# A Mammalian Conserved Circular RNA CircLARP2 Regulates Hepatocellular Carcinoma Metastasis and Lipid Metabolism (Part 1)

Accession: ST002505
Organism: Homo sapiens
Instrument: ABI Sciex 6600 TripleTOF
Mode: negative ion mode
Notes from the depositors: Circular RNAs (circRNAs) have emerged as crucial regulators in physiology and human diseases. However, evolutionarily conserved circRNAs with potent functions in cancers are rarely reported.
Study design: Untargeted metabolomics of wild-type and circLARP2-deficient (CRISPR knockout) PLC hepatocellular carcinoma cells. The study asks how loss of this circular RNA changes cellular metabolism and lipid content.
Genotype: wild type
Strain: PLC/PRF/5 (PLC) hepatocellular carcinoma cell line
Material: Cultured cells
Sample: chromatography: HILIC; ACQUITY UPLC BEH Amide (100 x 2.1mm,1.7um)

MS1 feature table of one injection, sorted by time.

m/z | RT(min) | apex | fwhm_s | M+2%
896.6416 | 11.61 | 1.7e5 | 6 | -
249.9786 | 11.61 | 1.2e5 | 5 | -
748.5280 | 11.61 | 1.0e5 | 5 | -
962.6811 | 11.63 | 1.1e6 | 7 | 22
916.6771 | 11.63 | 3.9e5 | 6 | -
923.6341 | 11.63 | 2.7e5 | 4 | -
1578.2055 | 11.63 | 1.9e5 | 14 | -
1617.2575 | 11.65 | 6.9e5 | 7 | 47
1594.2078 | 11.65 | 4.6e5 | 6 | 58
872.6264 | 11.65 | 1.8e5 | 6 | -
1591.2313 | 11.66 | 7.8e5 | 7 | 45
1590.2080 | 11.66 | 3.2e5 | 6 | -
1484.9233 | 11.66 | 2.3e5 | 7 | -
870.5855 | 11.66 | 1.5e5 | 8 | -
828.6186 | 11.68 | 6.7e5 | 21 | -
1249.8212 | 11.68 | 4.8e5 | 7 | -
880.6483 | 11.68 | 1.9e5 | 7 | -
1604.2223 | 11.68 | 1.8e5 | 9 | -
960.6753 | 11.68 | 1.7e5 | 14 | -
946.5897 | 11.68 | 1.4e5 | 14 | -
1628.2290 | 11.68 | 1.2e5 | 6 | -
742.5786 | 11.70 | 4.7e5 | 9 | -
1491.1579 | 11.70 | 3.7e5 | 11 | -
1715.2284 | 11.70 | 3.3e5 | 7 | -
1518.1673 | 11.70 | 1.4e5 | 10 | -
861.6720 | 11.70 | 1.1e5 | 13 | -
832.1690 | 11.71 | 9.2e5 | 8 | -
1688.2105 | 11.71 | 5.9e5 | 9 | 52
962.5707 | 11.71 | 5.8e5 | 14 | 24
1540.1693 | 11.71 | 4.8e5 | 11 | 41
1672.2582 | 11.71 | 4.3e5 | 9 | 62
849.6009 | 11.71 | 3.1e5 | 18 | -
928.6206 | 11.71 | 2.9e5 | 20 | -
859.0986 | 11.71 | 2.0e5 | 8 | -
1399.1009 | 11.71 | 1.9e5 | 6 | -
988.5832 | 11.71 | 1.8e5 | 20 | -
916.5737 | 11.71 | 1.7e5 | 15 | -
1567.2023 | 11.71 | 1.6e5 | 15 | -
844.5955 | 11.73 | 7.2e5 | 14 | -
822.5844 | 11.73 | 6.0e5 | 17 | 44
833.0747 | 11.74 | 4.9e5 | 10 | -
968.7063 | 11.74 | 4.1e5 | 12 | -
1669.2867 | 11.74 | 3.4e5 | 9 | 49
1714.2269 | 11.74 | 2.9e5 | 10 | -
858.1665 | 11.74 | 2.1e5 | 11 | -
1205.7927 | 11.74 | 1.9e5 | 8 | -
1630.2228 | 11.74 | 1.8e5 | 12 | -
598.5441 | 11.74 | 1.7e5 | 8 | -
903.6084 | 11.74 | 1.3e5 | 15 | -
882.6247 | 11.76 | 5.1e5 | 8 | -
688.5308 | 11.78 | 1.2e6 | 11 | -
866.6301 | 11.78 | 8.7e5 | 23 | -
1556.1685 | 11.78 | 7.8e5 | 7 | 55
988.6989 | 11.78 | 6.7e5 | 7 | -
568.5331 | 11.78 | 6.6e5 | 7 | -
718.5784 | 11.78 | 1.9e5 | 9 | -
943.6946 | 11.78 | 1.7e5 | 5 | -
1666.3253 | 11.78 | 1.3e5 | 6 | -
968.5871 | 11.80 | 4.0e5 | 15 | -
1579.2173 | 11.80 | 3.6e5 | 8 | 37
1582.1837 | 11.80 | 3.6e5 | 8 | 60
1711.2618 | 11.80 | 1.9e5 | 7 | -
985.6207 | 11.80 | 1.8e5 | 11 | -
1528.1716 | 11.80 | 1.6e5 | 7 | -
1624.1493 | 11.80 | 1.5e5 | 6 | -
888.6806 | 11.80 | 1.5e5 | 5 | -
898.5162 | 11.81 | 2.3e5 | 7 | -
1553.2035 | 11.81 | 2.2e5 | 4 | -
862.5615 | 11.81 | 1.7e5 | 7 | -
747.5210 | 11.81 | 1.1e5 | 9 | -
782.6108 | 11.81 | 1.1e5 | 8 | -
767.5446 | 11.81 | 9.4e4 | 11 | -
897.6365 | 11.83 | 8.2e5 | 8 | 18
904.5323 | 11.83 | 2.3e5 | 5 | -
1502.1574 | 11.83 | 1.9e5 | 9 | -
1038.6811 | 11.83 | 1.9e5 | 6 | -
943.6317 | 11.83 | 1.6e5 | 6 | -
959.6085 | 11.83 | 1.4e5 | 6 | -
722.5156 | 11.83 | 1.2e5 | 14 | -
806.5371 | 11.83 | 1.0e5 | 6 | -
966.6258 | 11.83 | 1.0e5 | 6 | -
789.5881 | 11.85 | 2.3e5 | 15 | -
991.6395 | 11.85 | 2.1e5 | 11 | -
848.5948 | 11.85 | 2.0e5 | 20 | -
934.6606 | 11.85 | 1.8e5 | 12 | -
868.6073 | 11.85 | 1.8e5 | 13 | -
1030.5569 | 11.85 | 1.5e5 | 11 | -
760.5159 | 11.85 | 1.0e5 | 12 | -
843.5972 | 11.86 | 8.0e5 | 20 | -
782.5348 | 11.86 | 6.8e5 | 10 | 12
1118.7607 | 11.86 | 4.8e5 | 6 | 20
872.6061 | 11.86 | 3.3e5 | 9 | -
694.6012 | 11.86 | 2.4e5 | 6 | -
888.5771 | 11.86 | 1.9e5 | 9 | -
850.5232 | 11.86 | 1.2e5 | 7 | -
844.5049 | 11.86 | 1.1e5 | 6 | -
875.6178 | 11.86 | 1.0e5 | 7 | -
304.9152 | 11.86 | 1.0e5 | 8 | -
790.5773 | 11.88 | 8.2e5 | 6 | 16
744.5945 | 11.88 | 4.1e5 | 7 | -
818.5889 | 11.88 | 3.8e5 | 6 | -
870.5654 | 11.88 | 3.2e5 | 7 | -
1232.7524 | 11.88 | 2.3e5 | 7 | -
1150.7903 | 11.88 | 1.7e5 | 6 | -
965.6238 | 11.88 | 1.6e5 | 7 | -
1529.1801 | 11.88 | 1.5e5 | 8 | -
1590.1892 | 11.88 | 1.2e5 | 11 | -
856.5059 | 11.88 | 1.1e5 | 5 | -
763.5723 | 11.88 | 9.9e4 | 9 | -
1196.7937 | 11.90 | 1.1e6 | 6 | 28
794.5350 | 11.90 | 6.1e5 | 11 | -
824.5452 | 11.90 | 2.8e5 | 6 | -
994.6031 | 11.90 | 2.5e5 | 12 | 32
864.5757 | 11.90 | 1.6e5 | 12 | -
1264.7795 | 11.90 | 1.5e5 | 5 | -
748.5293 | 11.90 | 1.2e5 | 12 | -
668.5859 | 11.90 | 1.1e5 | 6 | -
678.5316 | 11.91 | 6.8e5 | 7 | 11
654.5713 | 11.91 | 4.1e5 | 7 | -
1138.7518 | 11.91 | 3.6e5 | 7 | 30
242.9442 | 11.91 | 3.2e5 | 9 | -
916.6481 | 11.91 | 2.5e5 | 6 | -
768.5203 | 11.91 | 2.5e5 | 5 | -
854.6331 | 11.91 | 2.2e5 | 12 | -
649.5543 | 11.91 | 1.9e5 | 6 | -
958.6181 | 11.91 | 1.9e5 | 7 | -
880.6476 | 11.91 | 1.8e5 | 7 | -
709.4622 | 11.91 | 1.4e5 | 6 | -
594.5489 | 11.91 | 1.4e5 | 6 | -
1497.9101 | 11.91 | 1.3e5 | 4 | -
760.5874 | 11.91 | 1.3e5 | 10 | -
862.5234 | 11.91 | 1.1e5 | 7 | -
796.5466 | 11.91 | 9.9e4 | 11 | -
868.6498 | 11.93 | 6.2e5 | 11 | -
844.5503 | 11.93 | 6.0e5 | 6 | -
786.5317 | 11.93 | 6.0e5 | 6 | -
952.6306 | 11.93 | 3.1e5 | 9 | 24
912.5400 | 11.93 | 1.6e5 | 4 | -
248.9614 | 11.93 | 1.5e5 | 9 | -
872.5646 | 11.93 | 1.4e5 | 10 | -
310.9320 | 11.93 | 1.4e5 | 9 | -
610.8138 | 11.93 | 1.1e5 | 5 | -
1292.0935 | 11.93 | 1.0e5 | 4 | -
848.5023 | 11.93 | 9.2e4 | 4 | -
627.5347 | 11.95 | 8.0e5 | 7 | 12
824.6188 | 11.95 | 2.6e5 | 7 | -
724.5240 | 11.95 | 1.5e5 | 7 | -
756.5209 | 11.95 | 1.3e5 | 4 | -
692.4522 | 11.95 | 1.3e5 | 5 | -
688.5310 | 11.97 | 1.2e6 | 7 | 14
1629.9721 | 11.97 | 6.8e5 | 6 | -
1310.1042 | 11.97 | 4.4e5 | 6 | 38
820.5497 | 11.97 | 2.8e5 | 7 | -
1135.7241 | 11.97 | 2.4e5 | 13 | -
1170.7800 | 11.97 | 2.2e5 | 8 | -
1522.1237 | 11.97 | 2.2e5 | 7 | -
948.5215 | 11.97 | 2.1e5 | 12 | -
1631.9776 | 11.97 | 1.5e5 | 4 | -
767.6097 | 11.97 | 1.3e5 | 6 | -
1472.1124 | 11.97 | 1.2e5 | 5 | -
880.5336 | 11.98 | 1.1e6 | 11 | 12
838.5619 | 11.98 | 8.7e5 | 22 | -
1532.1684 | 11.98 | 3.8e5 | 9 | 39
1558.1853 | 11.98 | 3.4e5 | 9 | 53
942.5022 | 11.98 | 3.4e5 | 13 | -
802.5183 | 11.98 | 2.8e5 | 12 | -
1580.0899 | 11.98 | 2.3e5 | 9 | -
1584.2007 | 11.98 | 2.1e5 | 8 | -
990.7112 | 11.98 | 1.3e5 | 8 | -
915.6181 | 11.98 | 1.2e5 | 8 | -
1504.1619 | 11.98 | 1.2e5 | 8 | -
1540.1737 | 11.98 | 1.1e5 | 8 | -
1542.1706 | 11.98 | 1.1e5 | 7 | -
1464.1094 | 12.00 | 1.6e5 | 7 | -
900.5325 | 12.00 | 1.4e5 | 18 | -
1492.9319 | 12.02 | 9.4e5 | 7 | 52
744.9121 | 12.02 | 6.8e5 | 8 | -
1498.1267 | 12.02 | 3.8e5 | 11 | 35
780.6400 | 12.02 | 3.5e5 | 7 | -
1555.2219 | 12.02 | 2.9e5 | 9 | 58
1546.1832 | 12.02 | 2.1e5 | 8 | -
1136.7274 | 12.02 | 1.7e5 | 14 | -
283.2650 | 12.02 | 1.5e5 | 11 | -
889.4825 | 12.02 | 1.5e5 | 7 | -
1530.1989 | 12.02 | 1.4e5 | 8 | -
931.6314 | 12.02 | 1.3e5 | 6 | -
1483.0969 | 12.02 | 1.1e5 | 8 | -
745.1721 | 12.04 | 3.6e5 | 6 | -
1538.1202 | 12.04 | 2.7e5 | 9 | -
1526.2048 | 12.04 | 2.5e5 | 7 | -
1566.1560 | 12.04 | 2.0e5 | 5 | -
859.5442 | 12.04 | 1.8e5 | 10 | -
1460.1111 | 12.05 | 7.4e5 | 8 | 46
830.6353 | 12.05 | 6.9e5 | 10 | -
281.2495 | 12.05 | 5.1e5 | 7 | -
828.5191 | 12.05 | 4.0e5 | 11 | -
1482.9125 | 12.05 | 4.0e5 | 7 | -
1486.1251 | 12.05 | 2.4e5 | 6 | -
1574.0715 | 12.05 | 2.0e5 | 7 | -
480.3114 | 12.05 | 1.2e5 | 6 | -
1478.5214 | 12.07 | 5.6e5 | 5 | -
771.6417 | 12.07 | 2.9e5 | 8 | -
906.6367 | 12.07 | 2.6e5 | 7 | -
1547.1875 | 12.07 | 2.0e5 | 10 | -
1531.2137 | 12.07 | 2.0e5 | 7 | -
1540.1380 | 12.07 | 1.5e5 | 7 | -
217.7928 | 12.07 | 1.4e5 | 9 | -
744.9491 | 12.09 | 5.9e5 | 11 | -
764.5596 | 12.09 | 5.4e5 | 8 | -
662.5755 | 12.09 | 4.3e5 | 12 | -
1500.1895 | 12.09 | 2.7e5 | 5 | -
1105.7363 | 12.09 | 2.4e5 | 6 | -
1492.0290 | 12.09 | 2.3e5 | 6 | -
652.5467 | 12.09 | 1.7e5 | 5 | -
813.5932 | 12.09 | 1.3e5 | 7 | -
803.5219 | 12.09 | 1.2e5 | 6 | -
221.1551 | 12.09 | 1.1e5 | 7 | -
1482.0913 | 12.09 | 9.3e4 | 8 | -
1467.4176 | 12.10 | 1.1e6 | 6 | -
636.5602 | 12.10 | 8.6e5 | 7 | -
1289.8496 | 12.10 | 3.9e5 | 6 | -
1490.5112 | 12.10 | 3.5e5 | 5 | -
754.6229 | 12.10 | 3.4e5 | 8 | -
1449.8488 | 12.10 | 3.2e5 | 11 | 48
653.5505 | 12.10 | 2.5e5 | 8 | -
1424.3890 | 12.10 | 1.9e5 | 5 | -
862.5601 | 12.10 | 1.7e5 | 5 | -
1371.8330 | 12.10 | 1.4e5 | 5 | -
1336.1172 | 12.10 | 1.3e5 | 10 | -
1373.8369 | 12.10 | 9.4e4 | 7 | -
1534.9024 | 12.12 | 1.1e6 | 7 | 40
761.5812 | 12.12 | 9.6e5 | 7 | 11
231.9322 | 12.12 | 9.5e5 | 46 | -
311.0209 | 12.12 | 4.0e5 | 6 | -
265.1488 | 12.12 | 2.5e5 | 10 | -
626.5311 | 12.12 | 2.3e5 | 6 | -
1501.4128 | 12.12 | 2.3e5 | 4 | -
849.6358 | 12.12 | 1.5e5 | 17 | -
690.5466 | 12.12 | 1.4e5 | 6 | -
1593.2094 | 12.12 | 1.3e5 | 8 | -
923.6528 | 12.12 | 1.2e5 | 5 | -
232.9321 | 12.12 | 1.2e5 | 14 | -
1628.9685 | 12.14 | 9.3e5 | 8 | 48
956.7074 | 12.14 | 7.9e5 | 6 | 21
910.6591 | 12.14 | 4.7e5 | 18 | -
1423.8355 | 12.14 | 2.2e5 | 6 | -
1553.2204 | 12.14 | 2.1e5 | 5 | -
1070.7005 | 12.14 | 2.0e5 | 7 | -
401.0791 | 12.14 | 1.8e5 | 7 | -
918.6647 | 12.14 | 1.6e5 | 16 | -
960.6354 | 12.14 | 1.5e5 | 15 | -
889.5822 | 12.14 | 1.3e5 | 8 | -
882.5366 | 12.14 | 1.3e5 | 4 | -
1603.8906 | 12.14 | 1.3e5 | 7 | -
339.2011 | 12.14 | 1.2e5 | 8 | -
1309.8410 | 12.16 | 6.8e5 | 8 | 28
869.6507 | 12.16 | 5.7e5 | 7 | -
1543.2179 | 12.16 | 3.5e5 | 8 | 55
988.7343 | 12.16 | 3.5e5 | 6 | -
920.6469 | 12.16 | 2.5e5 | 6 | -
1161.7398 | 12.16 | 2.3e5 | 13 | -
1279.8303 | 12.16 | 2.1e5 | 7 | -
1365.3756 | 12.16 | 1.9e5 | 5 | -
1155.2884 | 12.16 | 1.8e5 | 4 | -
814.5985 | 12.16 | 1.4e5 | 18 | -
659.4846 | 12.16 | 1.2e5 | 6 | -
1612.2085 | 12.16 | 1.0e5 | 6 | -
1578.2404 | 12.16 | 1.0e5 | 4 | -
1034.7401 | 12.17 | 9.8e5 | 7 | 20
730.5786 | 12.17 | 5.9e5 | 9 | -
858.5866 | 12.17 | 3.1e5 | 8 | -
669.5128 | 12.17 | 2.2e5 | 8 | -
900.5937 | 12.17 | 1.5e5 | 17 | -
1323.7654 | 12.17 | 1.3e5 | 5 | -
789.5886 | 12.17 | 1.1e5 | 33 | -
1518.1844 | 12.17 | 1.1e5 | 19 | -
1331.8228 | 12.19 | 8.6e5 | 6 | 32
979.6406 | 12.19 | 4.7e5 | 6 | -
973.6228 | 12.19 | 2.2e5 | 8 | -
1642.3244 | 12.19 | 1.7e5 | 5 | -
930.6923 | 12.19 | 1.6e5 | 6 | -
927.6223 | 12.19 | 1.4e5 | 7 | -
862.6383 | 12.19 | 9.8e4 | 5 | -
1102.7278 | 12.19 | 9.6e4 | 4 | -
1569.2274 | 12.19 | 9.2e4 | 7 | -
890.6439 | 12.21 | 4.9e5 | 7 | -
976.6986 | 12.21 | 4.6e5 | 7 | -
780.6398 | 12.21 | 4.1e5 | 5 | -
787.6019 | 12.21 | 2.7e5 | 13 | -
807.5891 | 12.21 | 2.5e5 | 11 | -
782.6121 | 12.21 | 1.8e5 | 10 | -
781.5906 | 12.21 | 1.4e5 | 15 | -
748.5306 | 12.21 | 9.2e4 | 30 | -
1615.2771 | 12.23 | 3.5e5 | 6 | 70
808.5519 | 12.23 | 2.7e5 | 11 | -
1008.7249 | 12.23 | 2.5e5 | 7 | -
936.6743 | 12.23 | 1.6e5 | 13 | -
812.6198 | 12.23 | 1.5e5 | 9 | -
943.6777 | 12.23 | 1.4e5 | 10 | -
1683.2654 | 12.23 | 1.2e5 | 5 | -
1562.2157 | 12.23 | 1.1e5 | 6 | -
757.6282 | 12.24 | 5.8e5 | 8 | -
732.5580 | 12.24 | 5.3e5 | 10 | 14
946.5749 | 12.24 | 3.1e5 | 10 | -
940.6309 | 12.24 | 2.4e5 | 11 | -
849.6754 | 12.24 | 2.0e5 | 7 | -
815.6679 | 12.24 | 1.6e5 | 10 | -
1020.5787 | 12.24 | 1.6e5 | 7 | -
860.6429 | 12.24 | 1.5e5 | 9 | -
1542.1894 | 12.24 | 1.4e5 | 7 | -
901.6018 | 12.24 | 1.0e5 | 12 | -
828.5941 | 12.26 | 4.3e5 | 7 | -
786.6054 | 12.26 | 3.7e5 | 10 | -
914.6147 | 12.26 | 3.5e5 | 12 | 22
1588.2319 | 12.26 | 3.2e5 | 7 | -
856.6093 | 12.26 | 1.7e5 | 20 | -
1014.5616 | 12.26 | 1.5e5 | 10 | -
1166.7811 | 12.26 | 1.4e5 | 6 | -
1078.7143 | 12.26 | 1.1e5 | 6 | -
866.6310 | 12.28 | 9.8e5 | 8 | -
1287.7971 | 12.28 | 7.6e5 | 7 | 29
952.5895 | 12.28 | 6.0e5 | 8 | -
1564.2338 | 12.28 | 2.1e5 | 6 | -
864.5770 | 12.28 | 1.7e5 | 14 | -
938.5552 | 12.28 | 1.5e5 | 5 | -
817.0449 | 12.28 | 1.3e5 | 8 | -
1656.2210 | 12.28 | 1.2e5 | 5 | -
874.5722 | 12.28 | 1.1e5 | 12 | -
1574.1923 | 12.28 | 1.1e5 | 4 | -
982.6016 | 12.28 | 1.1e5 | 7 | -
1619.2463 | 12.28 | 1.1e5 | 7 | -
857.6796 | 12.30 | 9.1e5 | 15 | -
870.5664 | 12.30 | 6.4e5 | 6 | -
766.5790 | 12.30 | 5.0e5 | 18 | -
780.5862 | 12.30 | 4.9e5 | 18 | -
694.6017 | 12.30 | 3.3e5 | 9 | -
1209.7835 | 12.30 | 2.0e5 | 9 | 62
937.6746 | 12.30 | 1.3e5 | 13 | -
1550.1929 | 12.30 | 1.3e5 | 5 | -
717.5305 | 12.30 | 1.2e5 | 32 | -
777.5522 | 12.30 | 1.2e5 | 25 | -
1355.7805 | 12.30 | 1.2e5 | 4 | -
797.6582 | 12.30 | 1.1e5 | 15 | -
1241.7921 | 12.30 | 1.1e5 | 5 | -
869.6817 | 12.31 | 9.3e5 | 7 | 20
846.5679 | 12.31 | 3.1e5 | 5 | -
925.6675 | 12.31 | 9.9e4 | 12 | -
854.6299 | 12.31 | 9.9e4 | 13 | -
860.6024 | 12.33 | 1.0e6 | 9 | 17
624.5598 | 12.33 | 3.0e5 | 7 | -
1120.6840 | 12.33 | 2.5e5 | 5 | -
928.5904 | 12.33 | 2.5e5 | 7 | 45
1261.7788 | 12.33 | 2.1e5 | 6 | -
668.5867 | 12.33 | 1.9e5 | 7 | -
599.5308 | 12.33 | 1.9e5 | 4 | -
922.5744 | 12.33 | 1.4e5 | 13 | -
743.5457 | 12.33 | 1.4e5 | 31 | -
882.5220 | 12.33 | 1.1e5 | 5 | -
809.6574 | 12.33 | 1.0e5 | 9 | -
1147.7877 | 12.35 | 8.5e5 | 8 | 31
820.5508 | 12.35 | 7.1e5 | 6 | 19
566.5537 | 12.35 | 3.3e5 | 6 | -
629.5500 | 12.35 | 2.2e5 | 8 | -
626.5497 | 12.35 | 2.1e5 | 6 | -
642.5859 | 12.35 | 2.1e5 | 7 | -
602.5311 | 12.35 | 2.0e5 | 7 | -
705.5809 | 12.35 | 1.8e5 | 7 | -
888.5353 | 12.35 | 1.5e5 | 5 | -
678.5624 | 12.35 | 1.4e5 | 9 | -
764.5839 | 12.35 | 1.2e5 | 19 | -
680.5492 | 12.35 | 1.1e5 | 5 | -
563.5546 | 12.35 | 1.0e5 | 5 | -
1187.7529 | 12.35 | 9.4e4 | 11 | -
1314.7578 | 12.37 | 7.6e5 | 9 | 32
1382.7490 | 12.37 | 1.6e5 | 8 | -
677.5475 | 12.37 | 1.3e5 | 6 | -
245.9844 | 12.37 | 1.1e5 | 18 | -
638.5752 | 12.38 | 2.9e5 | 14 | -
898.6569 | 12.38 | 2.5e5 | 12 | -
256.9559 | 12.38 | 2.4e5 | 19 | -
395.3909 | 12.38 | 2.0e5 | 7 | -
1230.7486 | 12.38 | 1.5e5 | 5 | -
1231.6883 | 12.38 | 1.2e5 | 6 | -
1376.7242 | 12.38 | 1.2e5 | 7 | -
1268.7487 | 12.38 | 1.2e5 | 8 | -
1032.7241 | 12.38 | 1.2e5 | 7 | -
1200.7646 | 12.40 | 4.5e5 | 8 | 24
662.6121 | 12.40 | 3.8e5 | 5 | -
1196.7762 | 12.40 | 3.6e5 | 6 | -
1330.7289 | 12.40 | 2.0e5 | 7 | -
698.5890 | 12.40 | 1.6e5 | 7 | -
311.1698 | 12.40 | 1.2e5 | 34 | -
580.5331 | 12.40 | 1.2e5 | 6 | -
1468.9324 | 12.42 | 7.0e5 | 7 | 45
1262.7362 | 12.42 | 4.8e5 | 8 | -
1308.7429 | 12.42 | 4.4e5 | 8 | -
828.6587 | 12.42 | 3.2e5 | 6 | -
725.6080 | 12.42 | 2.6e5 | 6 | -
1482.9397 | 12.42 | 2.3e5 | 8 | -
699.5926 | 12.42 | 1.7e5 | 8 | -
